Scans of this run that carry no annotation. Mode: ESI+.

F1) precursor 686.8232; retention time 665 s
684.9676 6,
684.4702 4,
683.8052 8,
683.4695 19,
683.1994 6,
683.1426 21,
682.8066 5,
679.4692 5,
671.6871 5,
671.4468 8,
671.1993 12,
670.9370 9,
668.4595 15,
668.1253 54,
667.7913 100,
667.4593 88,
666.9490 5,
666.7136 6,
563.3785 5,
554.8699 5,
496.3277 8,
467.3117 6,
447.2842 6,
409.2709 10,
389.2464 7,
331.2120 5,
175.1342 7,
117.0963 5

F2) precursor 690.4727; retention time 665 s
688.9694 6,
688.7173 9,
688.4732 13,
688.2175 10,
688.1427 16,
687.9738 6,
687.8082 31,
687.4738 74,
687.1389 100,
686.8029 53,
671.1949 5,
670.9494 4,
668.8039 3,
668.4588 11,
668.1257 32,
667.7918 39,
667.4577 37,
431.2827 4,
380.2529 3

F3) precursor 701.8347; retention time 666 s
700.2243 30,
699.9732 55,
699.7322 77,
699.4772 83,
699.2286 100,
698.9792 82,
679.4578 40,
621.4225 31,
525.3477 44,
518.3405 31,
505.3332 40,
496.3313 44,
489.3210 50,
467.3042 42,
460.3027 68,
447.2946 36,
438.2898 62,
433.2786 54,
431.7788 30,
431.2855 44,
402.2608 44,
389.2507 59,
375.2344 35,
373.2390 33,
313.2017 30,
186.1267 33

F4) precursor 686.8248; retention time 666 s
683.4661 32,
683.1328 35,
679.4582 23,
671.4431 8,
671.1912 14,
668.4615 27,
668.1254 44,
667.7926 93,
667.4518 100,
621.4171 15,
563.3771 16,
525.3534 10,
505.3311 9,
496.3325 9,
467.3134 22,
447.2961 14,
438.7879 9,
438.2915 10,
409.2641 16,
380.2523 11,
313.1966 9,
157.1267 10,
117.0941 10,
87.0489 9

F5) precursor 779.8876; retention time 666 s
777.8623 43,
764.8454 73,
737.5007 96,
730.8296 67,
717.1615 40,
716.4857 86,
679.4544 50,
667.7919 57,
621.4195 58,
548.3521 40,
525.8469 39,
525.3646 40,
493.3033 47,
490.3148 49,
468.3007 44,
467.3048 62,
461.7887 44,
461.2924 41,
447.2951 64,
446.2859 41,
432.2716 100,
431.2845 44,
424.2699 70,
409.2659 56,
389.2538 48,
380.2447 47,
345.2102 46,
133.0880 46

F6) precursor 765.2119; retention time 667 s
762.7605 24,
762.5217 33,
762.2758 30,
762.1789 26,
762.0128 100,
761.7765 53,
745.5060 30,
717.1547 32,
716.8223 43,
716.4898 80,
716.1471 27,
701.8159 35,
701.4772 24,
679.4598 24,
667.4498 27,
562.3663 26,
526.3440 27,
525.3440 23,
497.3206 46,
482.3131 31,
475.3014 37,
468.3020 33,
467.3143 24,
447.2943 28,
431.2779 37,
409.7671 24,
366.2224 25,
175.1342 28

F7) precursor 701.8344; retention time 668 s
699.7280 55,
699.4750 80,
699.2269 100,
698.9754 53,
682.4556 29,
679.4579 44,
665.4427 34,
621.4197 41,
607.4030 35,
563.3748 42,
505.3368 33,
496.3336 50,
489.3224 35,
467.8078 32,
467.3103 31,
460.3047 47,
447.2935 44,
438.2877 31,
431.2813 50,
409.2693 48,
402.7580 30,
402.2601 42,
117.0963 32

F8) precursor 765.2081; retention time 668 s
763.0140 32,
762.0110 86,
761.7651 37,
761.4957 41,
750.5079 36,
725.2374 38,
716.8271 51,
716.4857 100,
716.1548 83,
701.8058 32,
701.4858 33,
687.1459 29,
686.8102 41,
679.4583 30,
526.3401 44,
505.3383 37,
497.8188 29,
497.3261 34,
482.3148 29,
468.3003 41,
446.2886 41,
424.2721 33,
410.2585 60,
409.2701 28,
233.1819 40,
117.0953 30,
115.0810 34,
99.0844 43

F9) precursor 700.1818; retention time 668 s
697.4695 47,
697.2166 71,
697.1433 32,
696.9615 84,
696.8073 30,
696.7108 100,
696.4651 28,
679.4634 30,
665.4445 30,
621.4166 29,
549.3627 24,
505.3315 27,
496.3269 29,
489.3224 36,
467.3122 33,
460.3078 30,
438.2900 29,
433.2802 30,
431.2781 39,
409.2713 27,
402.2572 29,
389.2529 36,
380.2518 24,
351.2270 29

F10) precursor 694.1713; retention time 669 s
692.4641 100,
692.2159 52,
691.9653 65,
668.4533 28,
668.1268 31,
667.7936 41,
547.3679 21,
525.3517 25,
518.8486 24,
518.3421 24,
505.3344 23,
489.8233 23,
489.3205 47,
467.8125 25,
467.3045 23,
460.8053 26,
460.3009 46,
447.2935 40,
438.2850 33,
433.2746 22,
431.2807 36,
409.7683 23,
409.2663 36,
402.2611 35,
389.2502 32,
380.2466 33,
344.2162 22,
117.0941 27

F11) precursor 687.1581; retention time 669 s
685.4568 44,
679.4598 38,
668.1228 36,
667.7889 61,
667.4633 100,
621.4223 52,
563.3806 51,
525.3552 37,
505.3339 46,
496.8362 47,
496.3348 60,
467.8134 38,
467.3128 50,
448.2965 26,
447.2961 70,
438.7957 30,
438.2893 54,
429.2830 29,
409.2700 53,
389.2569 52,
380.2493 52,
186.1271 33,
175.1378 46,
117.0948 40,
99.0869 26

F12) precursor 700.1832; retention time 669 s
697.9813 16,
697.4618 44,
697.2181 66,
696.9633 100,
696.7131 97,
696.4661 29,
679.4640 16,
665.4460 15,
554.3707 14,
549.3655 15,
518.3484 20,
505.3430 16,
489.8240 15,
489.3280 25,
467.3127 21,
460.3034 22,
438.2924 20,
433.2806 19,
431.2857 14,
409.2707 24,
402.2643 19,
380.2477 18,
375.2376 19,
373.2392 15,
351.2293 16

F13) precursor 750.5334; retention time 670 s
748.0052 24,
747.8455 24,
747.5122 58,
747.2496 52,
747.0057 44,
746.7525 23,
737.5143 25,
731.5018 22,
731.1613 30,
707.9751 31,
707.7234 30,
702.4758 24,
702.1497 63,
701.8134 100,
701.4863 67,
687.1420 49,
679.4724 24,
627.9218 23,
496.3402 22,
475.8100 25,
475.3053 24,
417.2670 23,
405.2388 27,
389.2585 23,
233.1786 26,
175.1369 22,
132.1053 22,
117.0960 25

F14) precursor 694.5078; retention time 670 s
692.9650 48,
692.7236 34,
692.4736 100,
692.2233 67,
692.1360 18,
691.9677 57,
563.3706 16,
525.8522 17,
525.3503 19,
518.3457 23,
496.3333 26,
489.8234 18,
489.3212 36,
467.8136 19,
467.3126 31,
460.3030 39,
438.2916 35,
433.2838 26,
431.2823 33,
409.2682 22,
402.7669 17,
402.2632 24,
389.2552 29,
380.2519 33,
375.2401 17,
373.2426 31,
175.1369 21,
117.0957 33

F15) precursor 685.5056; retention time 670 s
683.1343 31,
682.8001 19,
682.7041 18,
682.4608 100,
682.2021 54,
682.1319 40,
681.9573 35,
680.4623 21,
679.4644 45,
667.4568 20,
621.4204 37,
563.3805 23,
525.3527 19,
505.3350 22,
496.8341 19,
496.3304 30,
467.8133 21,
467.3105 40,
447.2946 47,
438.7936 31,
438.2933 39,
409.2707 42,
389.2542 38,
380.7526 19,
380.2488 33,
117.0947 19

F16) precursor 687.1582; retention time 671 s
685.4547 100,
679.4601 54,
667.7913 35,
667.4529 32,
621.4207 53,
563.3762 51,
525.8551 31,
525.3535 43,
505.3360 46,
496.8324 27,
496.3324 55,
467.8124 33,
467.3131 70,
447.2968 60,
438.7938 37,
438.2936 63,
409.2707 49,
389.2538 46,
380.2485 47,
186.1281 29,
175.1378 37,
117.0960 46

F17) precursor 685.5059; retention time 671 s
682.8003 41,
682.4619 100,
682.2082 31,
682.1337 36,
681.9543 24,
679.4601 41,
667.4571 25,
621.4207 47,
583.3948 22,
563.3812 31,
525.8561 21,
525.3549 33,
506.3391 20,
505.3384 42,
496.3335 43,
467.8102 26,
467.3121 46,
447.2931 55,
438.7910 29,
438.2915 52,
409.7704 20,
409.2695 57,
389.2520 44,
380.2490 33,
313.2007 23,
186.1267 20,
117.0951 29

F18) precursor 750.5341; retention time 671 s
748.5313 53,
747.5059 42,
747.0219 31,
746.7625 27,
737.5173 29,
730.8151 30,
707.4742 31,
702.1515 88,
701.8167 100,
701.4841 68,
687.1439 57,
686.8112 52,
679.4663 32,
533.3556 53,
505.3364 39,
504.3249 41,
496.3227 26,
482.3169 34,
475.3138 54,
467.3130 45,
438.2918 40,
424.2792 27,
417.2636 26,
389.2552 41,
330.2005 27,
233.1788 27,
175.1381 32,
157.1238 28

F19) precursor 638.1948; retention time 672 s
636.4179 38,
635.6199 28,
635.4230 100,
432.2784 27,
395.2456 32,
80.9514 26

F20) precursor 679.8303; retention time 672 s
677.9658 43,
677.7104 39,
677.4541 25,
621.4194 30,
583.3903 28,
563.3784 29,
525.8582 29,
525.3566 44,
505.3379 41,
496.8377 39,
496.3336 85,
468.3137 23,
467.8105 39,
467.3099 89,
447.2940 57,
438.7916 44,
438.2916 100,
409.7732 41,
409.2703 94,
389.2527 45,
380.7511 35,
380.2499 59,
371.2412 30,
351.2294 45,
342.2221 28,
313.2004 25,
175.1365 39,
117.0950 57

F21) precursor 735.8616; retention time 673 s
733.4712 19,
732.8344 19,
732.6989 18,
732.5012 18,
732.1746 23,
719.4880 15,
717.1641 25,
716.8228 80,
716.4933 79,
716.1548 54,
706.1608 18,
696.9711 22,
687.8036 26,
687.4736 59,
687.1372 100,
686.8056 77,
679.4559 18,
593.3917 17,
505.3376 19,
496.3298 19,
482.3169 17,
467.8168 17,
467.3116 21,
453.7911 15,
447.2968 19,
438.2955 17,
409.2697 19,
117.0955 32

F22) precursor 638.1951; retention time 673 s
636.4194 65,
635.4201 100,
467.3147 62,
144.0812 59

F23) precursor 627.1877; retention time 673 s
625.4653 29,
624.9480 64,
624.4530 100,
623.9023 12,
226.9529 13

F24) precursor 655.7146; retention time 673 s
653.9635 16,
653.4626 27,
652.9320 23,
652.6859 28,
652.4511 51,
652.1989 100,
651.9539 14,
638.6872 24,
638.4357 30,
637.9193 23,
612.4233 26,
525.3569 15,
467.3131 20,
447.2917 27,
438.2792 16,
409.2658 16,
380.2444 17

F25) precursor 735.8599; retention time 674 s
732.8489 15,
716.8257 40,
716.4940 33,
716.1552 41,
688.1418 15,
687.8105 33,
687.4772 74,
687.1387 100,
686.8096 70,
679.4590 13,
621.4292 23,
547.3690 13,
540.8576 13,
511.3388 16,
496.3258 17,
467.3164 17,
453.3026 13,
447.2935 20,
438.2914 22,
419.2594 15,
409.7751 15,
409.2713 14,
395.2583 32,
389.2532 13,
132.1064 19,
99.0844 18,
86.1019 14

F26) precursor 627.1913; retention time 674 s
625.4558 48,
625.3831 22,
625.3204 19,
624.9550 100,
624.4545 96,
624.3958 20,
624.1892 17,
623.9219 18,
447.2906 25

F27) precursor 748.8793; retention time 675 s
747.2595 42,
746.9983 34,
746.5075 60,
746.1817 53,
745.8392 100,
745.5112 93,
745.1805 37,
737.5015 42,
701.8142 64,
701.4824 63,
687.4681 27,
687.1432 54,
686.8137 36,
621.4169 31,
562.3735 39,
533.3586 37,
504.3336 41,
496.8308 30,
489.3207 47,
475.8095 36,
447.2922 28,
438.2906 29,
418.2701 29,
417.2670 41,
409.2705 63,
389.2531 38,
388.2460 36,
186.1264 42

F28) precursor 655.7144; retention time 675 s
653.4805 43,
653.4197 20,
653.1902 19,
652.7828 25,
652.6968 40,
652.4510 67,
652.2009 100,
651.9470 32,
638.6783 21,
638.1589 31,
448.3020 21,
438.2986 21,
380.2509 21,
216.9273 33,
158.9715 24,
99.0853 19

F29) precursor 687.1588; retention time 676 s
685.4565 100,
679.4639 48,
621.4193 40,
563.3821 34,
525.3540 25,
505.3375 37,
496.3340 45,
467.8153 27,
467.3128 38,
447.2960 44,
438.2920 44,
409.2717 38,
389.2521 28,
380.2474 31

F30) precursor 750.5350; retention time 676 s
735.8474 45,
735.5001 55,
702.1457 50,
701.4738 45,
687.8143 36,
687.4773 59,
687.1375 100,
686.8060 70,
563.3764 48,
533.3510 55,
505.3387 55,
504.3326 60,
489.3285 40,
475.8091 45,
475.3100 44,
467.3133 45,
447.2946 53,
446.2915 65,
438.2951 36,
417.2732 43,
409.2724 43,
405.2486 53,
389.2552 39,
388.7467 39,
117.0946 46,
87.0497 51

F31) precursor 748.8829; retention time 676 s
747.2539 57,
747.0139 50,
746.7548 57,
746.5162 59,
746.1651 46,
745.8408 80,
745.4998 100,
745.1660 58,
738.5086 34,
737.4977 53,
701.8251 30,
701.4763 37,
687.4716 53,
687.1410 65,
686.8087 61,
563.3765 49,
533.3481 54,
504.3247 33,
496.3319 31,
475.3100 50,
467.8148 40,
463.2913 33,
447.2957 32,
446.2854 69,
417.2683 45,
408.2596 36,
388.2496 39,
99.0834 45

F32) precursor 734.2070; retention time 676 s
731.5021 43,
731.1725 66,
730.8369 43,
714.7352 26,
714.4911 19,
714.2342 19,
709.4645 24,
687.7972 30,
687.4677 69,
687.1401 100,
686.8025 97,
679.4589 30,
593.3957 20,
540.3666 26,
496.3350 38,
482.3170 26,
453.7961 19,
447.2946 30,
424.7786 28,
424.2694 28,
389.2528 21,
380.2507 23,
186.1288 19

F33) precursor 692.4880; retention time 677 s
689.4753 43,
689.1429 42,
688.9778 24,
688.8058 74,
688.4839 28,
687.8124 23,
687.1340 28,
675.4716 36,
675.2079 30,
674.9512 100,
674.7041 72,
674.4564 57,
554.3721 22,
518.3447 32,
489.8269 30,
489.3185 31,
460.3023 26,
438.2947 39,
433.2727 23,
431.2863 22,
409.2695 29,
402.7642 26,
389.2566 24,
380.2505 35,
373.2419 41,
371.2504 24,
175.1389 27,
117.0972 29

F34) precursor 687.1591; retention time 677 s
685.4592 100,
679.4618 44,
621.4211 36,
563.3772 28,
525.3531 25,
505.3375 34,
496.3332 32,
467.8111 27,
467.3111 38,
447.2952 46,
438.7943 22,
438.2913 40,
409.2711 51,
389.2534 36,
380.2496 32,
117.0958 22

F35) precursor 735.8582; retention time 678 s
733.7419 35,
733.4886 37,
733.2363 54,
709.4738 32,
687.8126 53,
687.4745 100,
687.1484 90,
686.8046 53,
679.4700 34,
621.4198 29,
593.3896 30,
569.3832 27,
511.3377 64,
505.3372 31,
467.3136 32,
447.2987 49,
438.2906 30,
424.2721 56,
419.2654 41,
409.2710 35,
389.2534 40,
186.1296 35

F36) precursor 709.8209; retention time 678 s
708.2175 5,
707.9698 10,
707.7239 9,
707.4737 9,
707.1571 7,
706.8200 13,
706.4858 17,
706.1509 11,
692.2222 3,
688.4818 5,
688.1427 16,
687.8056 29,
687.4761 60,
687.1409 100,
686.8046 72

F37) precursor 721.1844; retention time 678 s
719.4951 16,
719.2245 30,
718.9783 50,
718.7241 39,
718.4617 15,
717.4980 21,
703.7407 20,
703.4695 29,
703.2264 42,
702.9639 17,
702.4897 16,
702.1504 46,
701.8153 96,
701.4812 100,
679.4700 15,
621.4279 14,
563.3881 19,
525.3544 14,
505.3414 17,
467.3062 21,
447.3012 14,
438.2914 17,
431.2764 17,
409.2684 16,
132.1066 31,
117.0976 13

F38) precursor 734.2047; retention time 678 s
731.1721 32,
730.8387 22,
719.2326 21,
714.2365 23,
687.8093 36,
687.4739 67,
687.1403 75,
686.8058 100,
679.4644 22,
651.4304 31,
607.4039 21,
554.3745 21,
525.3480 25,
511.8394 28,
511.3456 38,
496.3258 24,
482.3179 33,
467.3083 32,
453.8005 27,
438.7995 22,
438.2862 21,
424.2822 25,
380.7498 28,
186.1289 49,
157.1250 31

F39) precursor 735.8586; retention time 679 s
733.7432 48,
733.4858 50,
733.2382 65,
732.9907 66,
687.8129 35,
687.4707 50,
687.1387 100,
686.8066 89,
679.4610 52,
563.3727 46,
511.3377 55,
505.3350 51,
496.3337 49,
482.3156 44,
453.7973 46,
453.2911 45,
447.2957 55,
438.2872 35,
424.2761 64,
409.2718 41,
395.2531 48,
380.2470 41,
366.2316 40,
361.2226 41,
186.1276 43,
117.0947 56

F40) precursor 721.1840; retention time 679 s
719.4988 27,
719.2274 32,
718.9689 21,
718.7277 60,
718.4639 35,
717.7324 21,
717.4809 18,
707.7173 23,
703.9930 18,
703.4739 33,
703.2305 30,
702.9765 29,
702.1478 73,
701.8179 65,
701.4807 100,
679.4557 28,
467.3114 22,
447.2910 18,
438.2896 27,
409.2691 26,
380.2542 19,
375.2312 19,
132.1073 25,
117.0946 19

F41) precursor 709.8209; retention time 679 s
708.2191 7,
707.9725 8,
707.8289 4,
707.7183 13,
707.4861 10,
707.1527 19,
706.8196 33,
706.4848 43,
706.1498 27,
692.2160 4,
688.4784 3,
688.1433 9,
687.8091 32,
687.4730 75,
687.1388 100,
686.8040 83

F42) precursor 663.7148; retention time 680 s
661.4522 48,
660.4422 100,
660.1904 70,
649.4329 32,
599.3760 29,
519.8401 23,
446.2855 28,
439.7793 27,
438.2900 27,
117.0945 27

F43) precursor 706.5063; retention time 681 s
704.2300 10,
703.9739 14,
703.7285 27,
703.4767 52,
703.2264 55,
703.1511 5,
702.9722 24,
702.8155 8,
692.7225 4,
692.4577 6,
692.2192 7,
691.9619 5,
688.4680 3,
688.2299 3,
688.1427 12,
687.8042 30,
687.4713 58,
687.1365 100,
686.8041 99,
685.9607 5,
685.7117 4,
675.2144 3,
505.3339 3,
496.8336 4,
496.3320 4,
467.3098 3,
438.2804 3,
117.0947 3

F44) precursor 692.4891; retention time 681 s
689.4641 23,
689.2153 13,
689.1418 35,
688.9700 17,
688.8170 24,
688.7277 11,
688.1642 11,
679.4605 16,
675.4454 13,
675.2056 30,
674.9466 30,
674.6990 100,
674.4583 34,
548.3630 13,
467.3084 10,
432.2722 11,
409.7653 10,
389.2499 12

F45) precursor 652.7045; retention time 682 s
650.4267 36,
650.1038 28,
649.9278 39,
649.6818 86,
649.4324 96,
649.1793 100,
620.4004 38,
554.3625 38

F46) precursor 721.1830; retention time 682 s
718.9793 71,
717.7430 48,
703.4752 74,
703.2299 64,
702.9720 52,
702.1470 55,
701.8204 59,
701.4882 50,
665.4473 50,
563.3828 57,
518.3531 53,
496.3327 58,
489.3215 66,
467.3119 64,
460.2989 62,
438.2860 52,
433.2782 74,
431.7809 68,
431.2849 64,
409.2690 100,
402.2631 55,
375.2379 56,
373.2394 46,
117.0945 49

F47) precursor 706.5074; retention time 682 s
704.2299 10,
703.9770 30,
703.7258 60,
703.4792 82,
703.2260 79,
702.9754 47,
702.8065 8,
692.2293 6,
688.4665 6,
688.1441 10,
687.8091 23,
687.4760 58,
687.1405 99,
686.8046 100,
685.7011 7,
621.4204 6,
525.3506 6,
496.3311 7,
447.2930 6,
438.7910 6,
438.2927 13,
409.7726 8,
409.2726 6,
389.2526 9,
380.2492 7,
186.1276 7,
175.1379 6,
117.0966 8

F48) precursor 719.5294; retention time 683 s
717.9728 57,
717.2458 56,
717.1614 67,
716.8300 79,
716.4902 100,
716.1552 83,
703.4788 66,
701.4784 51,
679.4658 61,
665.4429 47,
563.3813 48,
525.8608 61,
496.3319 78,
489.3244 61,
467.3151 66,
460.3085 51,
447.2935 51,
438.2891 68,
433.2775 58,
402.2658 78,
389.2523 57,
186.1277 61,
175.1386 58,
157.1245 55,
117.0950 61

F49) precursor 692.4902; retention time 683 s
690.4900 18,
689.4761 26,
689.2261 22,
689.1489 13,
688.9707 18,
688.8054 28,
688.7195 30,
688.4830 19,
675.4515 15,
675.2036 35,
674.9497 23,
674.7027 100,
674.4508 70,
667.4477 21,
621.4239 14,
489.3213 16,
467.3055 13,
460.2994 14,
117.0929 17

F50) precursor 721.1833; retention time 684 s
703.4780 48,
679.4565 75,
525.3616 57,
505.3413 46,
496.8355 56,
496.3326 57,
489.3212 100,
467.8109 47,
467.3113 62,
460.3013 47,
447.2942 46,
438.2904 91,
433.2744 47,
431.2810 92,
409.2709 50,
402.2606 47,
373.2374 54,
313.1991 48,
117.0953 50

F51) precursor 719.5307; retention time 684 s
717.7460 76,
716.5023 82,
716.1840 51,
703.4758 67,
703.2263 92,
679.4662 50,
621.4116 64,
563.3761 67,
547.3662 74,
518.3458 52,
505.3346 62,
496.3297 95,
489.3222 100,
467.3084 78,
447.2942 78,
438.7927 50,
438.2893 78,
433.2819 49,
431.2827 51,
409.2683 71,
402.2628 45,
389.2517 51,
373.2407 59,
233.1762 53,
117.0938 48

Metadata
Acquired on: impact
Study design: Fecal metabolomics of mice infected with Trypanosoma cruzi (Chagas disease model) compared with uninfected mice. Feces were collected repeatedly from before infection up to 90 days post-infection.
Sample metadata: run type: pooled QC; method: LC-MS C18 positive ESI, maXis Impact
MassIVE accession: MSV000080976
